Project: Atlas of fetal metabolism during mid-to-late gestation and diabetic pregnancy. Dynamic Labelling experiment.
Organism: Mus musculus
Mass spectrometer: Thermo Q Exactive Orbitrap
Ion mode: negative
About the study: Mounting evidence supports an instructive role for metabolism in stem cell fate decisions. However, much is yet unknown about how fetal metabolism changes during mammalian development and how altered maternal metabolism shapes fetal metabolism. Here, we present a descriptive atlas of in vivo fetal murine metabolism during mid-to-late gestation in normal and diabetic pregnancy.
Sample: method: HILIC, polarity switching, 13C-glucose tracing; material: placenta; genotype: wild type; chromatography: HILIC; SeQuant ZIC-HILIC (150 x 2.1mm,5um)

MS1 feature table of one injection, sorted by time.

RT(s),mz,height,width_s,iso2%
342,211.082,4.3e4,17,-
342,201.123,3.7e4,17,-
342,166.012,3.2e4,17,-
342,204.976,3.1e4,13,-
342,157.010,2.0e4,40,-
346,111.007,1.7e5,23,-
346,117.018,1.7e5,14,-
346,96.921,1.6e5,17,-
346,150.885,1.6e5,17,-
346,152.882,1.5e5,17,-
346,226.011,1.3e5,17,-
346,294.087,1.2e5,14,-
346,90.934,1.2e5,20,-
346,268.800,1.1e5,13,-
346,98.965,9.8e4,17,-
346,208.933,8.9e4,17,-
346,132.866,8.4e4,23,-
346,74.960,7.2e4,20,-
346,417.178,6.5e4,20,-
346,194.985,6.3e4,13,-
346,161.044,5.3e4,38,-
346,228.008,4.9e4,23,-
346,154.879,4.7e4,17,-
346,91.030,4.6e4,17,-
346,131.033,4.2e4,38,-
346,214.011,3.6e4,17,-
346,259.058,3.4e4,17,-
346,197.092,3.1e4,14,-
346,76.958,3.1e4,20,-
346,215.055,2.6e4,97,-
346,144.029,2.5e4,20,-
346,136.862,2.3e4,27,-
346,132.921,2.2e4,53,-
346,470.224,2.0e4,20,-
346,132.899,1.8e4,17,-
346,419.175,1.6e4,13,-
346,215.102,1.5e4,14,-
346,115.051,1.3e4,27,-
346,188.092,1.3e4,34,-
349,187.037,1.3e5,13,-
349,136.890,1.1e5,20,-
349,102.018,9.5e4,82,-
349,191.066,7.0e4,17,-
349,292.066,6.1e4,10,-
349,131.045,5.9e4,20,-
349,112.987,5.8e4,36,-
349,92.931,4.5e4,14,-
349,135.893,4.1e4,20,-
349,161.008,2.9e4,20,-
349,229.071,1.7e4,136,-
349,100.003,1.5e4,26,-
349,127.013,1.3e4,17,-
349,137.890,1.3e4,14,-
349,119.946,1.1e4,17,-
353,140.977,1.3e5,16,-
353,154.946,5.0e4,16,-
353,144.065,4.3e4,23,-
353,134.924,3.1e4,20,-
353,284.124,1.3e4,34,-
356,260.879,1.5e5,10,-
356,276.853,8.5e4,13,-
356,222.884,5.5e4,21,-
356,200.941,5.5e4,22,-
356,125.034,4.5e4,20,-
356,383.113,3.8e4,13,-
356,215.046,3.1e4,18,-
356,94.992,2.9e4,139,-
356,357.140,2.8e4,13,-
356,311.114,1.9e4,13,-
356,122.032,1.2e4,66,-
359,193.071,8.6e4,19,-
359,344.900,6.8e4,13,-
359,138.018,5.8e4,151,-
359,360.873,5.8e4,15,-
359,202.082,4.0e4,13,-
359,258.028,3.7e4,16,-
359,123.901,3.6e4,28,-
359,91.030,1.8e4,13,-
359,231.020,1.6e4,13,-
362,209.029,1.1e5,15,-
362,262.954,5.8e4,18,-
362,154.061,4.0e4,16,-
362,320.091,3.8e4,13,-
362,72.992,3.1e4,26,-
362,244.944,2.5e4,15,-
362,234.061,2.2e4,16,-
362,271.954,2.1e4,15,-
362,246.980,2.0e4,15,-
365,222.961,8.3e4,18,-
365,346.975,5.6e4,12,-
365,259.104,5.1e4,15,-
365,161.055,5.0e4,22,-
365,201.123,5.0e4,12,-
365,206.029,4.6e4,21,-
365,290.067,4.3e4,15,-
365,174.956,3.4e4,15,-
365,266.010,2.0e4,13,-
369,196.073,1.7e5,15,-
369,327.158,1.5e5,18,-
369,240.972,1.4e5,18,-
369,137.057,1.1e5,12,-
369,584.338,1.0e5,12,-
369,281.004,9.5e4,15,-
369,150.016,9.5e4,15,-
369,280.103,8.4e4,15,-
369,705.411,8.0e4,12,-
369,362.949,7.4e4,15,-
369,123.005,6.9e4,15,-
369,260.918,6.4e4,18,-
369,265.030,6.4e4,15,-
369,158.981,6.4e4,12,-
369,402.116,6.1e4,12,-
369,195.035,5.6e4,12,-
369,198.070,5.2e4,15,-
369,160.060,5.1e4,12,-
369,324.993,4.1e4,12,-
369,330.060,3.2e4,12,-
371,540.348,1.7e5,12,-
371,119.034,1.6e5,21,-
371,330.079,1.5e5,12,-
371,217.032,1.4e5,12,-
371,362.085,1.4e5,12,-
371,383.202,1.3e5,15,-
371,116.034,1.3e5,22,-
371,220.081,1.2e5,12,-
371,311.107,1.2e5,12,-
371,226.011,1.2e5,15,-
371,231.097,1.2e5,21,-
371,344.131,1.1e5,15,-
371,521.210,1.1e5,15,-
371,238.935,1.1e5,18,-
371,437.024,1.1e5,12,-
371,210.037,1.1e5,12,-
371,481.179,1.0e5,12,-
371,184.984,8.7e4,12,-
371,523.189,7.8e4,12,-
371,256.946,7.8e4,12,-
371,239.032,7.7e4,15,-
371,300.120,7.4e4,12,-
371,276.892,7.1e4,18,-
371,100.039,6.5e4,15,-
371,312.111,6.2e4,12,-
371,278.928,6.0e4,18,-
371,296.977,5.3e4,12,-
371,178.107,5.3e4,12,-
371,306.041,5.1e4,15,-
371,378.923,4.6e4,15,-
371,178.971,4.5e4,15,-
371,119.000,4.5e4,15,-
371,138.979,4.5e4,15,-
371,165.990,4.2e4,15,-
371,102.031,4.1e4,15,-
371,256.085,3.4e4,15,-
371,126.055,3.2e4,15,-
371,96.008,2.8e4,155,-
374,379.244,6.1e4,12,-
377,432.108,1.4e5,12,-
377,207.988,1.2e5,15,-
377,310.077,1.1e5,14,-
380,225.960,1.1e5,9,-
380,329.024,8.8e4,15,-
380,112.039,5.2e4,40,-
380,435.172,4.5e4,22,-
383,300.038,1.6e5,15,-
383,505.913,1.6e5,12,-
383,298.023,1.4e5,12,-
383,81.952,1.4e5,12,-
383,121.990,1.2e5,15,-
383,80.964,1.1e5,129,-
383,93.971,8.2e4,12,-
383,189.087,8.1e4,12,-
383,128.001,6.6e4,12,-
383,344.940,6.6e4,12,-
383,285.937,6.0e4,12,-
383,107.049,3.4e4,63,-
383,84.008,3.1e4,79,-
386,226.995,1.5e5,16,-
386,361.875,1.3e5,15,-
386,263.955,1.1e5,15,-
386,279.929,8.4e4,15,-
386,159.065,6.3e4,31,-
389,403.554,1.2e5,29,-
389,137.034,1.2e5,26,-
389,114.029,1.1e5,13,-
389,190.034,8.7e4,73,-
389,179.017,8.2e4,13,-
389,208.985,4.9e4,16,-
389,209.065,3.5e4,16,-
389,261.149,3.0e4,29,-
392,176.043,1.8e5,10,-
392,329.929,8.3e4,17,-
392,219.026,7.2e4,13,-
392,232.009,4.6e4,26,-
392,163.060,2.7e4,20,-
396,112.987,1.2e5,16,-
396,72.992,8.5e4,17,-
396,178.034,8.5e4,13,-
396,181.044,8.2e4,13,-
396,309.108,5.0e4,17,-
396,269.879,3.7e4,23,-
396,596.666,3.4e4,23,-
396,344.822,2.8e4,13,-
396,310.793,2.4e4,13,-
399,275.022,1.4e5,13,-
399,245.011,1.4e5,13,-
399,342.824,1.2e5,35,-
399,496.710,1.2e5,35,-
399,200.941,1.1e5,89,-
399,341.819,6.9e4,44,-
399,398.790,6.8e4,32,-
399,140.938,6.3e4,76,-
399,480.736,5.8e4,29,-
399,117.961,5.7e4,79,-
399,808.115,5.4e4,23,-
399,396.113,4.8e4,26,-
399,552.676,4.5e4,26,-
399,287.851,4.4e4,32,-
399,498.708,4.4e4,29,-
399,80.010,4.0e4,32,-
399,254.697,3.8e4,20,-
399,266.010,3.7e4,29,-
399,634.621,3.6e4,26,-
399,135.044,3.0e4,17,-
399,262.877,2.7e4,20,-
399,612.639,2.6e4,26,-
399,206.046,2.5e4,17,-
399,173.044,2.5e4,23,-
399,193.071,2.2e4,13,-
399,167.053,2.1e4,20,-
402,285.853,1.6e5,38,-
402,119.000,1.5e5,73,-
402,278.851,1.4e5,66,-
402,78.957,1.3e5,10,-
402,483.966,1.2e5,10,-
402,97.982,1.2e5,79,-
402,360.796,1.1e5,38,-
402,159.028,1.1e5,13,-
402,254.871,1.1e5,63,-
402,443.948,1.0e5,13,-
402,222.020,8.6e4,91,-
402,432.736,8.5e4,54,-
402,211.000,7.9e4,10,-
402,320.842,7.9e4,66,-
402,161.956,7.0e4,72,-
402,416.762,6.1e4,41,-
402,203.907,5.8e4,70,-
402,118.962,5.4e4,73,-
402,274.177,5.3e4,16,-
402,193.034,3.8e4,16,-
402,568.650,3.0e4,26,-
402,238.897,3.0e4,26,-
402,303.966,2.9e4,29,-
402,206.910,2.6e4,16,-
402,476.726,2.6e4,26,-
402,152.034,2.6e4,26,-
402,125.958,2.3e4,26,-
406,306.913,1.5e5,16,-
406,149.044,8.6e4,22,-
406,98.947,6.7e4,47,-
406,336.167,5.9e4,13,-
406,178.933,5.1e4,96,-
406,95.024,4.7e4,19,-
406,179.928,4.4e4,60,-
406,120.055,4.1e4,19,-
406,134.035,3.9e4,29,-
406,114.935,3.6e4,32,-
406,152.001,3.5e4,32,-
406,134.969,3.2e4,29,-
406,174.923,3.0e4,26,-
406,392.783,2.9e4,23,-
406,158.125,2.7e4,26,-
409,186.027,1.7e5,34,-
409,247.983,1.5e5,35,-
409,239.076,1.4e5,16,-
409,146.058,1.3e5,22,-
409,512.683,1.1e5,38,-
409,360.921,1.1e5,19,-
409,74.966,9.8e4,82,-
409,458.840,9.1e4,16,-
409,101.071,8.3e4,22,-
409,329.086,7.9e4,9,-
409,107.024,6.6e4,22,-
409,150.077,6.4e4,19,-
409,353.058,5.1e4,25,-
409,116.962,4.7e4,26,-
409,385.896,3.4e4,19,-
409,82.028,3.0e4,26,-
409,256.869,3.0e4,23,-
409,150.945,2.8e4,19,-
409,113.059,2.0e4,26,-
412,543.062,1.7e5,16,-
412,165.018,1.6e5,16,-
412,700.055,1.6e5,13,-
412,289.069,1.6e5,10,-
412,310.113,1.4e5,16,-
412,145.067,1.1e5,19,-
412,338.814,1.1e5,57,-
412,581.017,6.6e4,13,-
412,545.068,6.3e4,22,-
412,217.118,5.3e4,16,-
412,738.011,4.3e4,13,-
412,401.783,3.6e4,26,-
412,270.848,3.4e4,26,-
412,96.988,3.4e4,73,-
412,300.859,3.3e4,26,-
415,298.860,1.3e5,57,-
415,119.033,1.3e5,41,-
415,357.793,1.2e5,57,-
415,240.856,1.2e5,57,-
415,163.977,1.1e5,15,-
415,162.946,9.9e4,103,-
415,303.825,9.1e4,57,-
415,436.772,8.1e4,54,-
415,301.890,6.6e4,13,-
415,474.727,6.6e4,35,-
415,320.821,6.4e4,38,-
415,514.681,6.3e4,63,-
415,219.881,6.1e4,60,-
415,170.969,5.6e4,31,-
415,218.913,4.8e4,66,-
415,116.954,4.4e4,22,-
415,304.847,3.9e4,28,-
415,458.754,2.9e4,26,-
415,182.909,2.7e4,26,-
415,438.770,2.7e4,29,-
418,344.031,1.0e5,12,-
418,210.881,8.5e4,57,-
418,296.823,4.3e4,25,-
418,168.989,4.2e4,28,-
421,326.128,1.5e5,22,-
421,327.131,1.3e5,25,-
421,331.144,1.1e5,22,-
421,328.134,8.0e4,22,-
421,131.945,4.5e4,31,-
421,100.963,4.2e4,53,-
425,412.030,1.4e5,25,-
425,377.879,1.4e5,15,-
425,308.918,1.3e5,18,-
425,471.103,1.0e5,12,-
425,188.005,8.6e4,21,-
425,281.978,8.6e4,12,-
425,188.014,8.4e4,18,-
425,456.007,7.9e4,15,-
425,299.101,7.7e4,15,-
425,105.065,7.3e4,28,-
425,333.059,7.0e4,19,-
425,459.825,5.6e4,28,-
425,312.889,4.3e4,12,-
425,302.883,3.3e4,12,-
428,222.977,1.5e5,18,-
428,328.863,1.4e5,18,-
428,260.022,1.4e5,15,-
428,181.026,1.4e5,15,-
428,321.129,1.3e5,21,-
428,290.907,1.2e5,18,-
428,264.928,1.2e5,18,-
428,356.051,1.1e5,15,-
428,143.034,1.1e5,41,-
428,346.873,1.1e5,18,-
428,252.951,8.9e4,15,-
428,124.999,8.7e4,15,-
428,359.976,8.7e4,12,-
428,230.943,8.5e4,18,-
428,128.958,7.6e4,34,-
428,302.100,7.5e4,12,-
428,328.116,6.7e4,12,-
428,174.976,6.7e4,15,-
428,345.921,6.6e4,15,-
428,365.134,6.5e4,21,-
428,158.969,6.4e4,31,-
428,298.113,6.1e4,34,-
428,294.050,6.0e4,25,-
428,160.940,5.5e4,12,-
428,182.065,5.2e4,34,-
428,126.979,4.8e4,31,-
428,248.915,4.6e4,12,-
428,170.100,4.3e4,109,-
428,376.134,4.3e4,21,-
428,213.016,3.2e4,41,-
431,307.928,1.7e5,15,-
431,328.036,1.6e5,15,-
431,337.042,1.6e5,12,-
431,344.874,1.6e5,15,-
431,247.093,1.4e5,15,-
431,266.036,1.4e5,15,-
431,225.982,1.3e5,15,-
431,361.895,1.3e5,15,-
431,185.075,1.3e5,34,-
431,118.040,1.2e5,34,-
431,137.988,1.1e5,15,-
431,246.955,1.0e5,15,-
431,296.037,1.0e5,28,-
431,405.885,9.1e4,15,-
431,372.129,8.6e4,21,-
431,114.026,8.4e4,34,-
431,96.998,8.0e4,12,-
431,349.160,7.4e4,31,-
431,102.942,7.2e4,31,-
431,141.011,6.8e4,15,-
431,300.885,6.6e4,15,-
